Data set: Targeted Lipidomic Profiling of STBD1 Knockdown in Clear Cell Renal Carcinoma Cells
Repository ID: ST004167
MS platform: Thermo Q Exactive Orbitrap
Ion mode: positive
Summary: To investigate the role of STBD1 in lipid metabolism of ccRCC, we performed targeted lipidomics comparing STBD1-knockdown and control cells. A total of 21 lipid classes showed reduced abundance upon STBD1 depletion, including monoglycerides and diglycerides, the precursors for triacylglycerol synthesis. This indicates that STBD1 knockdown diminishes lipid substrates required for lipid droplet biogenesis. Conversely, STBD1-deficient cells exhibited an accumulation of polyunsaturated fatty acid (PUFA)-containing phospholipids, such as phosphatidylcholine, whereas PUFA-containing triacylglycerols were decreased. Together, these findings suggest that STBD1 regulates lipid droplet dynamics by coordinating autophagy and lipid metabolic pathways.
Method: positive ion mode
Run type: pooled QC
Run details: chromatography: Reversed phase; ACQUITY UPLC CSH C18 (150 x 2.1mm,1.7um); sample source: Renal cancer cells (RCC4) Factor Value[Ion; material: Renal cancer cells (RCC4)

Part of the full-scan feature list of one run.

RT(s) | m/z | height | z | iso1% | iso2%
189 | 692.510 | 4.4e4 | 1 | 55 | -
189 | 340.321 | 4.0e4 | - | - | -
189 | 487.447 | 3.8e4 | - | - | -
189 | 884.154 | 3.8e4 | 2 | 60 | -
190 | 250.178 | 8.8e5 | 1 | 14 | -
190 | 244.191 | 5.1e5 | 1 | 15 | -
190 | 266.173 | 4.4e5 | 1 | 14 | -
190 | 221.175 | 4.4e5 | 1 | 12 | -
190 | 362.303 | 3.4e5 | 1 | 23 | -
190 | 211.169 | 2.6e5 | - | - | -
190 | 271.227 | 2.4e5 | 1 | 20 | -
190 | 445.400 | 2.1e5 | 1 | 29 | -
190 | 226.180 | 1.7e5 | 1 | 16 | -
190 | 287.222 | 1.4e5 | 1 | 21 | -
190 | 417.369 | 1.4e5 | 1 | 27 | -
190 | 227.212 | 1.3e5 | 1 | 17 | -
190 | 294.168 | 1.1e5 | - | - | -
190 | 270.243 | 1.0e5 | 1 | 21 | -
190 | 237.149 | 1.0e5 | - | - | -
190 | 222.183 | 9.8e4 | - | - | -
190 | 209.154 | 9.8e4 | 1 | 15 | -
190 | 220.167 | 9.0e4 | - | - | -
190 | 227.164 | 8.9e4 | - | - | -
190 | 573.557 | 8.7e4 | 1 | 47 | -
190 | 210.185 | 7.6e4 | - | - | -
190 | 334.308 | 6.8e4 | 1 | 28 | -
190 | 298.347 | 6.7e4 | 1 | 22 | -
190 | 229.180 | 5.4e4 | - | - | -
190 | 465.319 | 5.1e4 | - | - | -
190 | 249.170 | 4.5e4 | - | - | -
190 | 360.362 | 4.4e4 | - | - | -
190 | 264.157 | 3.9e4 | - | - | -
192 | 391.342 | 3.9e5 | 1 | 24 | -
192 | 468.346 | 1.7e5 | 1 | 23 | -
192 | 861.639 | 6.5e4 | 2 | 84 | -
192 | 877.092 | 6.3e4 | 1 | 16 | -
192 | 408.368 | 5.2e4 | - | - | -
192 | 546.377 | 4.9e4 | 1 | 32 | -
192 | 541.422 | 4.8e4 | 1 | 41 | -
192 | 430.388 | 3.9e4 | - | - | -
192 | 614.460 | 3.8e4 | - | - | -
194 | 429.298 | 1.1e5 | 1 | 31 | -
194 | 539.349 | 8.7e4 | 1 | 38 | -
194 | 538.445 | 8.4e4 | 1 | 44 | -
194 | 855.079 | 6.4e4 | 1 | 24 | -
194 | 692.844 | 4.6e4 | 3 | 97 | -
194 | 510.437 | 4.5e4 | - | - | -
194 | 677.834 | 4.4e4 | - | - | -
194 | 913.175 | 3.6e4 | 2 | 55 | -
195 | 832.565 | 6.0e4 | 2 | 115 | -
195 | 629.470 | 4.6e4 | 3 | 60 | -
197 | 678.472 | 4.8e4 | 1 | 40 | -
198 | 565.762 | 5.6e4 | 3 | 86 | -
198 | 678.168 | 4.1e4 | 3 | 70 | -
198 | 912.674 | 3.6e4 | 1 | 55 | -
200 | 529.531 | 2.0e5 | 1 | 36 | 6
200 | 839.626 | 2.0e5 | 2 | 97 | -
202 | 398.436 | 2.7e5 | 1 | 29 | 5
202 | 439.340 | 1.2e5 | 1 | 29 | 11
202 | 412.415 | 8.8e4 | 1 | 29 | -
202 | 810.551 | 7.2e4 | 2 | 79 | -
202 | 543.384 | 6.2e4 | 1 | 38 | -
202 | 562.484 | 3.9e4 | 1 | 38 | -
203 | 565.365 | 3.2e5 | 1 | 33 | 4
203 | 581.340 | 4.5e4 | 1 | 29 | -
203 | 614.795 | 3.8e4 | - | - | -
203 | 663.159 | 3.8e4 | 3 | 126 | -
207 | 453.229 | 2.1e5 | 1 | 18 | -
207 | 338.093 | 4.5e4 | - | - | -
207 | 890.661 | 3.9e4 | 2 | 96 | -
209 | 340.394 | 1.5e5 | 1 | 22 | -
209 | 328.321 | 1.3e5 | 1 | 21 | -
209 | 439.214 | 1.2e5 | - | - | -
209 | 788.538 | 6.5e4 | 2 | 85 | -
209 | 697.516 | 3.7e4 | - | - | -
210 | 423.468 | 9.3e4 | 1 | 29 | -
210 | 766.525 | 5.8e4 | 2 | 94 | -
210 | 648.484 | 4.0e4 | 3 | 117 | -
212 | 457.287 | 6.9e4 | 1 | 38 | -
212 | 558.408 | 5.1e4 | 1 | 49 | -
214 | 744.512 | 5.2e4 | 2 | 78 | -
214 | 633.808 | 3.6e4 | 3 | 123 | -
215 | 868.648 | 1.8e5 | 2 | 99 | -
217 | 352.108 | 1.0e5 | - | - | -
217 | 585.110 | 8.1e4 | 3 | 109 | -
217 | 682.841 | 3.8e4 | 3 | 73 | -
219 | 316.309 | 1.8e5 | 2 | 44 | -
219 | 455.335 | 8.5e4 | 1 | 28 | -
220 | 284.295 | 4.2e4 | - | - | -
220 | 722.498 | 4.1e4 | 2 | 83 | -
222 | 552.403 | 4.8e4 | 1 | 35 | -
222 | 411.309 | 3.9e4 | 1 | 25 | -
222 | 682.506 | 3.9e4 | - | - | -
224 | 355.070 | 3.8e4 | - | - | -
225 | 628.196 | 6.6e5 | 1 | 58 | 40
225 | 371.101 | 2.1e5 | 1 | 25 | 18
225 | 633.151 | 9.8e4 | 1 | 61 | 42
225 | 445.121 | 8.2e4 | 1 | 32 | 19
225 | 223.064 | 6.0e4 | - | - | -
225 | 655.207 | 5.0e4 | - | - | -
225 | 649.125 | 5.0e4 | 1 | 66 | 48
225 | 667.831 | 4.3e4 | 3 | 90 | -
227 | 604.457 | 1.1e5 | 3 | 102 | -
230 | 897.669 | 1.5e5 | 2 | 115 | -
232 | 602.464 | 1.3e5 | 1 | 44 | -
234 | 427.340 | 9.0e4 | 1 | 30 | -
234 | 838.559 | 3.8e4 | 1 | 53 | -
235 | 651.405 | 4.6e5 | 1 | 41 | 9
235 | 673.387 | 2.4e5 | 1 | 40 | 7
235 | 423.345 | 5.5e4 | - | - | -
235 | 816.576 | 5.5e4 | 1 | 52 | -
235 | 350.893 | 5.5e4 | - | - | -
235 | 422.324 | 4.8e4 | - | - | -
235 | 383.352 | 4.5e4 | - | - | -
235 | 790.560 | 4.2e4 | 1 | 65 | -
235 | 306.895 | 3.6e4 | - | - | -
237 | 310.311 | 6.0e4 | 1 | 19 | -
237 | 703.509 | 4.1e4 | 2 | 79 | -
237 | 681.496 | 4.1e4 | 2 | 77 | -
244 | 659.483 | 6.0e4 | 2 | 61 | -
244 | 426.467 | 4.3e4 | 1 | 38 | -
245 | 256.227 | 8.4e4 | 1 | 14 | -
245 | 436.340 | 8.1e4 | 1 | 32 | -
245 | 677.420 | 7.4e4 | 1 | 50 | -
245 | 474.379 | 3.9e4 | 1 | 37 | -
247 | 548.202 | 6.4e4 | 1 | 26 | -
247 | 637.469 | 5.6e4 | 2 | 85 | -
249 | 742.637 | 6.2e5 | 1 | 39 | 10
249 | 381.297 | 3.2e5 | 1 | 22 | -
249 | 746.596 | 2.7e5 | - | - | -
249 | 443.268 | 2.4e5 | 1 | 25 | -
249 | 768.577 | 2.3e5 | - | - | -
249 | 770.670 | 2.2e5 | 1 | 46 | 15
249 | 511.256 | 1.2e5 | 1 | 22 | -
249 | 741.640 | 1.2e5 | - | - | -
249 | 785.548 | 9.6e4 | 1 | 39 | -
249 | 763.566 | 9.2e4 | 1 | 45 | -
249 | 341.305 | 8.4e4 | 1 | 24 | -
249 | 507.366 | 7.3e4 | 1 | 38 | -
249 | 765.603 | 6.6e4 | 1 | 66 | -
249 | 756.653 | 6.4e4 | 1 | 46 | -
249 | 784.686 | 6.4e4 | 1 | 48 | -
249 | 559.361 | 5.8e4 | 1 | 38 | -
249 | 801.576 | 5.5e4 | - | - | -
249 | 501.227 | 5.0e4 | - | - | -
249 | 687.177 | 4.6e4 | 3 | 79 | -
249 | 760.648 | 4.2e4 | - | - | -
249 | 533.238 | 4.0e4 | 1 | 23 | -
249 | 886.653 | 3.7e4 | - | - | -
250 | 615.455 | 6.2e4 | 2 | 66 | -
250 | 359.315 | 4.4e4 | - | - | -
252 | 485.504 | 7.7e5 | 1 | 30 | 6
252 | 786.479 | 6.7e5 | 1 | 60 | 21
252 | 800.495 | 5.9e5 | 1 | 58 | 22
252 | 500.467 | 3.4e5 | 1 | 37 | 7
252 | 565.302 | 3.4e5 | 1 | 38 | -
252 | 772.464 | 2.4e5 | 1 | 58 | 18
252 | 431.228 | 1.2e5 | 1 | 17 | -
254 | 699.375 | 4.5e5 | 1 | 51 | 17
254 | 744.434 | 4.4e5 | 1 | 52 | 19
254 | 758.449 | 1.9e5 | 1 | 55 | 20
254 | 730.417 | 1.1e5 | 1 | 68 | -
254 | 928.194 | 4.1e4 | - | - | -
255 | 743.412 | 2.0e5 | - | - | -
255 | 757.428 | 1.9e5 | - | - | -
255 | 926.689 | 1.7e5 | 2 | 93 | -
255 | 623.804 | 1.5e5 | 3 | 107 | -
255 | 529.531 | 8.3e4 | - | - | -
255 | 441.478 | 6.3e4 | 1 | 39 | -
255 | 530.534 | 4.9e4 | - | - | -
255 | 522.450 | 3.7e4 | - | - | -
257 | 721.356 | 2.4e5 | 1 | 55 | 18
257 | 479.335 | 3.6e4 | - | - | -
258 | 445.120 | 2.3e5 | 1 | 38 | 24
258 | 522.205 | 9.2e4 | 1 | 50 | 24
258 | 367.336 | 7.5e4 | 1 | 30 | -
258 | 737.331 | 6.9e4 | 1 | 58 | -
258 | 593.443 | 6.6e4 | 2 | 70 | -
258 | 571.430 | 6.0e4 | 2 | 57 | -
260 | 429.240 | 7.0e5 | 1 | 23 | 6
260 | 803.544 | 3.1e5 | 1 | 50 | 16
260 | 279.159 | 1.9e5 | 1 | 23 | -
260 | 454.293 | 1.6e5 | 1 | 26 | -
260 | 436.342 | 1.2e5 | 1 | 28 | -
260 | 450.358 | 6.4e4 | 1 | 30 | -
260 | 492.405 | 5.1e4 | 1 | 34 | -
263 | 549.416 | 5.0e4 | 2 | 76 | -
263 | 706.525 | 3.8e4 | 3 | 117 | -
265 | 312.326 | 3.8e4 | - | - | -
268 | 478.423 | 1.1e5 | 1 | 29 | -
268 | 256.227 | 5.4e4 | 1 | 14 | -
269 | 372.293 | 1.2e5 | 1 | 23 | -
269 | 393.298 | 5.2e4 | 1 | 30 | -
269 | 527.404 | 4.3e4 | 2 | 56 | -
269 | 439.340 | 3.6e4 | 1 | 27 | -
271 | 643.151 | 1.5e5 | 3 | 97 | -
273 | 955.710 | 9.3e4 | 2 | 104 | -
276 | 494.361 | 3.8e4 | 1 | 38 | -
278 | 601.588 | 3.8e4 | 1 | 48 | -
283 | 277.216 | 4.1e4 | - | - | -
284 | 441.355 | 7.9e5 | 1 | 24 | 4
284 | 419.373 | 1.7e5 | 1 | 28 | -
284 | 567.380 | 4.0e4 | - | - | -
284 | 725.871 | 3.9e4 | 3 | 84 | -
286 | 684.319 | 7.0e5 | 1 | 45 | 13
286 | 681.366 | 2.6e5 | 1 | 47 | 11
286 | 1061.658 | 8.4e4 | - | - | -
286 | 637.305 | 4.5e4 | - | - | -
286 | 418.879 | 3.8e4 | - | - | -
286 | 492.884 | 3.7e4 | - | - | -
286 | 202.107 | 3.7e4 | - | - | -
287 | 1263.597 | 7.9e5 | 1 | 72 | 27
287 | 694.399 | 6.3e5 | 1 | 37 | 11
287 | 664.352 | 1.1e5 | - | - | -
287 | 1279.571 | 9.5e4 | - | - | -
287 | 538.145 | 6.7e4 | - | - | -
287 | 736.447 | 6.6e4 | - | - | -
287 | 662.337 | 5.9e4 | - | - | -
287 | 738.425 | 5.4e4 | - | - | -
287 | 284.294 | 5.2e4 | - | - | -
287 | 243.122 | 3.7e4 | - | - | -
289 | 679.363 | 6.4e5 | - | - | -
289 | 407.386 | 1.7e5 | - | - | -
289 | 565.248 | 1.3e5 | - | - | -
289 | 454.233 | 5.8e4 | - | - | -
289 | 724.408 | 5.4e4 | - | - | -
289 | 663.501 | 5.2e4 | - | - | -
289 | 657.158 | 4.5e4 | - | - | -
289 | 261.130 | 3.6e4 | - | - | -
292 | 557.562 | 1.4e5 | 1 | 42 | -
292 | 984.731 | 9.6e4 | 2 | 106 | -
292 | 338.093 | 6.1e4 | - | - | -
294 | 662.498 | 1.3e5 | 3 | 135 | -
294 | 426.467 | 9.8e4 | - | - | -
294 | 491.457 | 6.8e4 | 1 | 32 | -
294 | 440.446 | 5.0e4 | - | - | -
294 | 531.450 | 4.4e4 | - | - | -
297 | 574.439 | 5.4e5 | 1 | 37 | 8
297 | 560.423 | 2.9e5 | 1 | 37 | 7
297 | 495.300 | 2.5e5 | 1 | 32 | 7
297 | 518.376 | 1.9e5 | 1 | 39 | 5
297 | 517.356 | 9.7e4 | 1 | 29 | -
297 | 532.392 | 8.4e4 | 1 | 39 | -
297 | 511.274 | 7.5e4 | 1 | 29 | -
297 | 504.360 | 5.6e4 | 1 | 29 | -
297 | 546.408 | 5.3e4 | 1 | 35 | -
297 | 531.372 | 4.2e4 | 1 | 31 | -
299 | 538.145 | 6.9e4 | 1 | 50 | 27
300 | 521.119 | 1.1e5 | 1 | 40 | 34
302 | 439.213 | 1.7e5 | 1 | 14 | -
304 | 453.229 | 2.6e5 | - | - | -
304 | 772.615 | 3.7e4 | 1 | 47 | -
305 | 352.108 | 1.3e5 | 1 | 9 | -
305 | 451.499 | 4.6e4 | 1 | 28 | -
305 | 425.198 | 4.1e4 | - | - | -
310 | 1013.753 | 6.5e4 | 2 | 112 | -
310 | 728.589 | 4.0e4 | 1 | 46 | -
312 | 681.846 | 1.2e5 | 3 | 131 | -
312 | 326.342 | 4.1e4 | - | - | -
315 | 684.563 | 4.7e4 | 1 | 47 | -
317 | 386.399 | 1.2e5 | 1 | 29 | -
317 | 642.437 | 8.3e4 | 1 | 46 | -
317 | 625.411 | 5.8e4 | 1 | 41 | -
320 | 729.225 | 1.3e5 | 1 | 56 | 42
320 | 367.318 | 7.8e4 | - | - | -
320 | 445.120 | 6.6e4 | 1 | 43 | 18
320 | 640.536 | 6.5e4 | 1 | 38 | -
320 | 707.170 | 5.5e4 | 1 | 56 | 42
322 | 701.193 | 1.1e5 | 3 | 129 | -
322 | 606.450 | 6.4e4 | 1 | 37 | -
322 | 528.499 | 6.4e4 | - | - | -
322 | 312.326 | 3.8e4 | - | - | -
324 | 1042.773 | 5.9e4 | 2 | 98 | -
325 | 385.274 | 2.7e5 | 1 | 28 | -
325 | 884.544 | 1.0e5 | 1 | 64 | -
325 | 867.518 | 6.8e4 | 1 | 59 | -
327 | 596.510 | 7.8e4 | 1 | 34 | -
327 | 889.500 | 7.3e4 | - | - | -
327 | 911.482 | 5.3e4 | 1 | 55 | -
327 | 441.298 | 4.2e4 | 1 | 25 | -
330 | 371.101 | 1.2e5 | 1 | 25 | 18
330 | 355.070 | 4.3e4 | - | - | -
330 | 538.387 | 4.1e4 | - | - | -
332 | 360.323 | 3.3e5 | 1 | 24 | -
332 | 487.334 | 2.3e5 | 1 | 27 | -
332 | 849.507 | 9.7e4 | 1 | 46 | 22
332 | 552.484 | 9.5e4 | - | - | -
332 | 493.350 | 7.4e4 | - | - | -
332 | 350.267 | 5.0e4 | 1 | 26 | -
332 | 574.439 | 4.3e4 | - | - | -
332 | 890.503 | 4.1e4 | - | - | -
332 | 564.403 | 4.1e4 | 1 | 44 | -
334 | 675.676 | 8.0e5 | 1 | 49 | 12
334 | 406.329 | 2.8e5 | - | - | -
334 | 488.395 | 2.6e5 | 1 | 24 | -
334 | 327.253 | 2.3e5 | 1 | 15 | -
334 | 321.315 | 1.8e5 | 1 | 24 | -
334 | 422.294 | 1.7e5 | 1 | 22 | -
334 | 679.435 | 1.6e5 | 1 | 38 | -
334 | 220.934 | 9.5e4 | - | - | -
334 | 278.893 | 9.0e4 | - | - | -
334 | 340.321 | 7.9e4 | - | - | -
334 | 720.540 | 6.8e4 | 3 | 101 | -
334 | 216.923 | 6.6e4 | - | - | -
334 | 350.892 | 5.1e4 | - | - | -
334 | 411.383 | 4.9e4 | - | - | -
335 | 288.922 | 3.2e5 | - | - | -
335 | 294.952 | 9.8e4 | - | - | -
335 | 282.279 | 8.9e4 | 1 | 19 | -
335 | 701.417 | 6.6e4 | - | - | -
335 | 311.258 | 6.0e4 | 1 | 19 | -
335 | 424.897 | 5.6e4 | - | - | -
335 | 295.956 | 5.3e4 | - | - | -
337 | 586.469 | 3.6e5 | 1 | 44 | -
337 | 798.564 | 1.5e5 | 1 | 48 | -
337 | 816.575 | 1.3e5 | 1 | 57 | -
337 | 774.564 | 1.2e5 | 1 | 41 | -
337 | 800.580 | 1.2e5 | 1 | 52 | -
337 | 822.563 | 1.1e5 | 1 | 49 | -
337 | 824.579 | 7.9e4 | 1 | 38 | 27
337 | 796.548 | 7.8e4 | 1 | 59 | -
337 | 772.549 | 6.9e4 | 1 | 41 | -
337 | 838.558 | 6.2e4 | - | - | -
337 | 820.547 | 6.1e4 | - | - | -
337 | 840.575 | 5.8e4 | - | - | -
337 | 790.559 | 5.0e4 | 1 | 37 | -
337 | 854.540 | 5.0e4 | 1 | 55 | -
337 | 785.604 | 4.9e4 | 1 | 50 | -
337 | 502.410 | 4.7e4 | 1 | 30 | -
337 | 814.559 | 4.5e4 | 1 | 51 | -
337 | 587.392 | 4.2e4 | 1 | 48 | -
337 | 266.173 | 4.0e4 | - | - | -
337 | 534.223 | 3.6e4 | - | - | -
338 | 528.499 | 4.3e5 | 1 | 33 | 6
338 | 407.333 | 7.2e4 | - | - | -
338 | 508.458 | 6.9e4 | - | - | -
338 | 762.564 | 4.3e4 | 1 | 52 | -
338 | 784.548 | 4.2e4 | - | - | -
338 | 428.385 | 3.6e4 | - | - | -
340 | 513.536 | 5.9e5 | 1 | 36 | 6
342 | 387.290 | 5.7e4 | - | - | -
342 | 886.559 | 4.3e4 | 1 | 49 | -
345 | 469.510 | 4.9e4 | - | - | -
345 | 650.476 | 4.2e4 | 1 | 35 | -
345 | 464.432 | 3.8e4 | - | - | -
345 | 673.529 | 3.6e4 | 1 | 41 | -
347 | 557.562 | 5.4e4 | 1 | 41 | -
350 | 955.570 | 4.8e5 | 1 | 59 | 24
350 | 939.596 | 4.3e5 | 1 | 59 | 21
350 | 934.641 | 3.6e5 | 1 | 61 | 20
350 | 596.223 | 2.9e5 | 1 | 47 | 29
350 | 528.499 | 2.0e5 | 1 | 38 | -
350 | 519.139 | 1.0e5 | 1 | 49 | 33
350 | 438.504 | 5.8e4 | 1 | 47 | -
350 | 550.481 | 5.2e4 | 1 | 33 | -
351 | 661.466 | 7.3e4 | 1 | 37 | -
351 | 567.177 | 4.4e4 | 1 | 51 | -
351 | 337.274 | 4.0e4 | 1 | 29 | -
353 | 506.455 | 1.6e5 | 1 | 38 | -
353 | 566.177 | 6.3e4 | - | - | -
358 | 400.415 | 8.0e4 | 1 | 31 | -
358 | 340.358 | 3.9e4 | - | - | -
360 | 629.620 | 5.2e4 | 1 | 46 | -
363 | 670.468 | 7.4e5 | 1 | 46 | 11
363 | 653.442 | 4.9e5 | 1 | 40 | 10
363 | 675.423 | 3.7e5 | 1 | 43 | 8
363 | 698.501 | 2.8e5 | 1 | 50 | -
363 | 519.368 | 2.7e5 | 1 | 32 | 6
363 | 740.547 | 2.6e5 | 1 | 50 | 13
363 | 754.562 | 2.6e5 | 1 | 50 | 13
363 | 691.397 | 2.4e5 | 1 | 42 | 15
363 | 711.494 | 1.7e5 | - | - | -
363 | 697.479 | 1.3e5 | - | - | -
363 | 712.515 | 1.1e5 | 1 | 50 | -
363 | 501.358 | 1.0e5 | - | - | -
363 | 726.531 | 9.4e4 | 1 | 53 | -
363 | 506.455 | 8.7e4 | 1 | 30 | -
363 | 684.483 | 8.3e4 | 1 | 47 | -
363 | 385.294 | 8.0e4 | - | - | -
363 | 566.455 | 4.0e4 | - | - | -
365 | 547.520 | 6.0e4 | - | - | -
365 | 587.513 | 3.8e4 | - | - | -
366 | 549.150 | 6.1e4 | 1 | 48 | -
366 | 566.177 | 4.9e4 | 1 | 47 | -
368 | 612.164 | 2.2e5 | 1 | 50 | 36
369 | 585.594 | 1.4e5 | 1 | 40 | -
369 | 552.198 | 1.2e5 | 1 | 43 | 32
369 | 371.101 | 5.7e4 | - | - | -
371 | 618.465 | 4.1e4 | - | - | -
374 | 468.478 | 2.4e5 | 1 | 31 | -
374 | 776.581 | 2.2e5 | 1 | 47 | 13
374 | 792.576 | 4.9e4 | 1 | 45 | -
374 | 454.499 | 4.6e4 | - | - | -
374 | 818.592 | 4.1e4 | 1 | 52 | -
374 | 798.564 | 3.7e4 | - | - | -
379 | 774.566 | 5.0e4 | 1 | 50 | -
381 | 802.596 | 5.3e4 | 1 | 51 | 21
383 | 600.557 | 1.4e5 | 1 | 34 | -
383 | 622.539 | 3.7e4 | 1 | 53 | -
386 | 452.519 | 5.6e4 | - | - | -
